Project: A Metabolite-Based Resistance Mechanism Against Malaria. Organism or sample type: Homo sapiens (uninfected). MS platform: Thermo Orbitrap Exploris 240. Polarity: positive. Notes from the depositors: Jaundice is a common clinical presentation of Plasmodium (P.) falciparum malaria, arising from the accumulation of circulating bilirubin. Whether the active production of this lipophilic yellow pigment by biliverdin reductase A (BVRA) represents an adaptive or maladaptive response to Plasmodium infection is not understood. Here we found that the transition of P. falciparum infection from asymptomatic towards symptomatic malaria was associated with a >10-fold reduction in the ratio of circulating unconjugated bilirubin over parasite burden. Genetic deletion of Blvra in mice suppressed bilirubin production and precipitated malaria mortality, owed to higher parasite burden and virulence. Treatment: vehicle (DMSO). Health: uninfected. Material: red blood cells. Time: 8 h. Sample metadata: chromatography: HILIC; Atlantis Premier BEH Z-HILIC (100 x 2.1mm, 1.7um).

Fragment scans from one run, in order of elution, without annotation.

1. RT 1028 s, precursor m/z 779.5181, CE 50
422.711 (999)

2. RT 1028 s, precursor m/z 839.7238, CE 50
110.071 (999);
120.081 (347);
129.103 (422);
136.076 (226)

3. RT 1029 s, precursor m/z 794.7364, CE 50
84.081 (642);
110.072 (999)

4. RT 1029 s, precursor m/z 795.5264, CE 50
84.081 (786);
110.071 (999);
120.080 (571);
129.102 (452);
379.769 (450);
548.176 (404)

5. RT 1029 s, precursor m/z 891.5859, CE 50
400.164 (416);
412.216 (361);
458.241 (340);
470.268 (304);
476.259 (398);
478.259 (329);
553.303 (498);
554.296 (521);
637.350 (360);
654.362 (999);
655.360 (460);
709.360 (339);
729.409 (480);
749.436 (583);
767.442 (950);
768.447 (552);
795.416 (397);
828.215 (415);
850.464 (413);
866.487 (586);
891.577 (419)

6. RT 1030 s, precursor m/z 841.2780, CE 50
400.163 (240);
405.223 (194);
441.193 (168);
466.280 (224);
467.189 (260);
497.214 (187);
524.251 (258);
528.247 (200);
538.229 (284);
546.258 (192);
553.311 (466);
593.330 (186);
637.331 (316);
654.357 (999);
655.360 (276);
656.370 (231);
693.386 (266);
729.413 (172);
749.442 (322);
750.427 (230);
760.170 (224);
767.441 (912);
768.446 (360);
772.428 (275);
772.932 (205);
791.414 (189);
813.429 (254);
820.486 (313);
821.471 (181)

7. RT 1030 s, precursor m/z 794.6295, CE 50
84.081 (825);
99.135 (615);
110.071 (999);
120.081 (996);
148.870 (744);
206.791 (732);
526.781 (880)

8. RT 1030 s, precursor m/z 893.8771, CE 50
524.244 (419);
553.309 (519);
595.678 (382);
637.340 (509);
654.363 (755);
655.373 (440);
767.437 (999);
859.437 (576)

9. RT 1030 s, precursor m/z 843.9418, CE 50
497.219 (400);
553.313 (527);
654.360 (924);
709.384 (496);
767.442 (999);
768.448 (734);
829.474 (501);
841.110 (741)

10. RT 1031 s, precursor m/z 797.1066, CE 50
466.279 (222);
467.189 (360);
484.286 (249);
524.249 (201);
538.228 (368);
553.312 (460);
578.312 (196);
593.334 (205);
637.332 (426);
649.358 (215);
654.359 (999);
655.364 (303);
656.368 (258);
693.390 (401);
749.442 (356);
767.439 (982);
768.451 (357);
772.430 (257);
772.926 (310);
777.416 (233);
792.433 (190);
795.411 (193)

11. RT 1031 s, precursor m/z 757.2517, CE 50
441.185 (508);
467.192 (743);
553.309 (994);
554.276 (454);
629.329 (397);
636.841 (637);
637.319 (550);
654.347 (999);
753.830 (535);
755.257 (747)

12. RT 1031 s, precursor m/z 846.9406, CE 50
654.363 (590);
767.444 (968);
844.167 (999)

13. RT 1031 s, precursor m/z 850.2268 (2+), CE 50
153.104 (450);
159.091 (812);
169.097 (999);
181.109 (763);
185.165 (566);
195.088 (577);
209.103 (811);
213.160 (437);
216.099 (639);
225.098 (491);
228.421 (560);
235.118 (601);
298.140 (464);
486.091 (449);
654.357 (504);
970.527 (488);
1042.611 (534);
1054.603 (545)

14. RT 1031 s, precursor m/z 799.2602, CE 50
538.224 (579);
553.314 (761);
654.363 (892);
767.439 (999);
768.433 (580)

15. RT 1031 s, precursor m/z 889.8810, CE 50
417.217 (328);
453.219 (264);
477.260 (253);
497.214 (357);
553.314 (647);
570.298 (250);
590.336 (315);
654.361 (999);
655.358 (343);
693.398 (465);
703.907 (307);
767.450 (958);
772.915 (321);
820.484 (401)

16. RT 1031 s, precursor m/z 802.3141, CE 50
469.890 (765);
654.354 (999)

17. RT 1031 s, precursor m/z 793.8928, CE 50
85.130 (547);
94.848 (562);
95.312 (574);
119.649 (509);
188.217 (669);
200.296 (523);
214.815 (600);
221.555 (519);
228.428 (999);
352.975 (563)

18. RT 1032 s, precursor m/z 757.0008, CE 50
400.164 (306);
445.216 (369);
467.190 (778);
476.250 (393);
637.323 (501);
654.359 (999);
729.421 (430)

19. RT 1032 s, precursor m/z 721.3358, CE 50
609.344 (918);
621.351 (805);
654.363 (999)

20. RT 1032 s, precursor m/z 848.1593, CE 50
604.454 (999)

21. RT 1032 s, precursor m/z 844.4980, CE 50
457.237 (531);
480.713 (635);
553.307 (739);
654.365 (878);
767.451 (999);
820.484 (743);
828.682 (626)

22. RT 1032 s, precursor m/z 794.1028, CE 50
84.081 (948);
85.784 (778);
86.097 (999);
106.562 (821);
184.743 (954);
451.287 (840)

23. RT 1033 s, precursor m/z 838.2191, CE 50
103.973 (323);
110.071 (999);
120.081 (494);
641.715 (355);
739.741 (363)

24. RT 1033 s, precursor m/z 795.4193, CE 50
406.425 (740);
428.208 (785);
434.525 (823);
451.073 (726);
496.844 (909);
502.821 (819);
502.975 (883);
518.627 (815);
539.466 (731);
546.500 (786);
580.351 (929);
584.195 (866);
605.345 (803);
626.185 (830);
676.441 (842);
729.382 (912);
739.293 (942);
753.158 (999);
764.313 (996)

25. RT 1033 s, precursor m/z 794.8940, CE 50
110.071 (999);
134.952 (693);
138.969 (643);
183.068 (671);
186.054 (571);
209.943 (615)

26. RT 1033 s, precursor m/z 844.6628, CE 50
430.914 (481);
541.318 (556);
654.355 (999);
768.440 (625);
772.423 (693);
815.999 (725);
840.970 (786)

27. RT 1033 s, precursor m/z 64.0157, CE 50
49.107 (847);
56.828 (999)

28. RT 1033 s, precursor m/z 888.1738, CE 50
110.071 (999);
120.081 (394);
129.102 (429);
138.817 (252);
252.826 (254)

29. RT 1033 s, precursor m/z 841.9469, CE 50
400.161 (289);
423.192 (238);
441.194 (228);
445.207 (207);
466.278 (215);
467.189 (257);
476.259 (251);
484.288 (212);
497.214 (233);
536.281 (212);
538.225 (276);
553.310 (483);
554.298 (323);
637.337 (367);
654.359 (999);
655.364 (488);
656.365 (250);
693.387 (291);
737.395 (209);
749.448 (336);
750.427 (257);
767.441 (728);
768.446 (425);
772.931 (227);
773.437 (315);
791.415 (206);
808.443 (287);
820.484 (357)

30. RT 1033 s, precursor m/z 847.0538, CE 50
432.118 (473);
434.104 (515);
492.600 (541);
632.833 (468);
654.355 (740);
655.346 (532);
687.024 (506);
767.452 (999)
